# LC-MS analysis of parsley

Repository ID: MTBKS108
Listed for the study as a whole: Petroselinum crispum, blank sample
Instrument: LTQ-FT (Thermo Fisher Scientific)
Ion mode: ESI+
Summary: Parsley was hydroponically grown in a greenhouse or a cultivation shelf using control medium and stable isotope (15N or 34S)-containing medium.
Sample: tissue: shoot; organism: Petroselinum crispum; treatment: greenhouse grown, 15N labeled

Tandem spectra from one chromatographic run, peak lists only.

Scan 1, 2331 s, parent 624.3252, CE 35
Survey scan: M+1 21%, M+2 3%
(410.0735, 100)  (409.1744, 50)  (572.0463, 37)  (301.1368, 13)  (571.2066, 12)  (607.2005, 10)  (368.1238, 6)  (191.0669, 5)  (463.0754, 4)  (192.0340, 4)  (366.9461, 4)  (234.9874, 3)  (589.2054, 3)  (278.8929, 3)  (280.0811, 3)  (536.1584, 3)  (553.6765, 3)

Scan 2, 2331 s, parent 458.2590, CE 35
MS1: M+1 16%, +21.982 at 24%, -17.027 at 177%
(440.3495, 100)  (414.3754, 96)  (221.1673, 77)  (210.1354, 68)  (289.1893, 68)  (449.1026, 46)  (295.9544, 40)  (384.4254, 37)  (192.0814, 32)  (372.3265, 23)  (396.3297, 21)  (207.2500, 20)  (393.2168, 20)  (244.9390, 18)  (278.1093, 17)  (163.1112, 17)  (133.1625, 17)  (377.4597, 15)  (441.4494, 15)  (400.3600, 15)  (233.1436, 14)  (149.0249, 14)

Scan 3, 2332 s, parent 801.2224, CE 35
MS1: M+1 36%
(301.0868, 100)  (286.0760, 9)  (258.1192, 2)

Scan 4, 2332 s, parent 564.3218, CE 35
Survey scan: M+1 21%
(385.1400, 100)

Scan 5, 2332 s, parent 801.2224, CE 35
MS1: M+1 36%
(301.0468, 100)  (302.0735, 40)  (286.1344, 9)  (287.1622, 3)  (258.0719, 2)

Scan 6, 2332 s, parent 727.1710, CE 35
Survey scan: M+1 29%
(318.0707, 100)  (480.0511, 98)  (317.0852, 92)  (479.0381, 46)  (566.0229, 30)  (360.2181, 9)  (548.1724, 9)  (359.2038, 8)  (564.9956, 6)  (710.3213, 3)  (302.1378, 3)  (547.0936, 3)  (462.3038, 2)  (303.1738, 2)

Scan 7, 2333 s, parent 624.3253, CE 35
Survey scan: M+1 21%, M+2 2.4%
(410.1578, 100)  (409.0750, 39)  (572.0535, 38)  (571.3063, 11)  (368.0526, 8)  (301.1558, 8)  (190.9918, 7)  (607.1879, 7)  (589.2294, 5)  (367.0958, 4)  (463.2098, 4)  (191.9851, 3)  (279.8954, 3)  (536.2576, 3)

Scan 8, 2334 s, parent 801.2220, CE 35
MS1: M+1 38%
(301.0522, 100)  (286.2015, 8)

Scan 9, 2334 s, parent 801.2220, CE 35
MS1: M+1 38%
(301.1103, 100)  (302.0899, 23)  (286.0380, 8)

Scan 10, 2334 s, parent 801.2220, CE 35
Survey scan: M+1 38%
(301.0749, 100)  (302.0498, 82)  (303.1139, 42)  (286.0233, 11)  (287.0736, 7)  (288.0989, 3)  (258.1150, 2)  (259.0922, 2)

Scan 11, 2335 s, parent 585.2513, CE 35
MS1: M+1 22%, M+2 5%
(423.3502, 100)  (567.1880, 15)  (395.0848, 9)  (541.3666, 6)  (576.3601, 5)  (408.9293, 5)  (549.6650, 4)  (465.0796, 4)  (523.8703, 3)  (436.8480, 3)  (407.4467, 3)  (366.3655, 3)  (279.2192, 3)  (364.9823, 2)  (368.1426, 2)  (564.9557, 2)

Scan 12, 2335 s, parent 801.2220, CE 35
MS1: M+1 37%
(301.0571, 100)  (302.1080, 40)  (286.1037, 9)  (287.1471, 3)  (258.1369, 2)
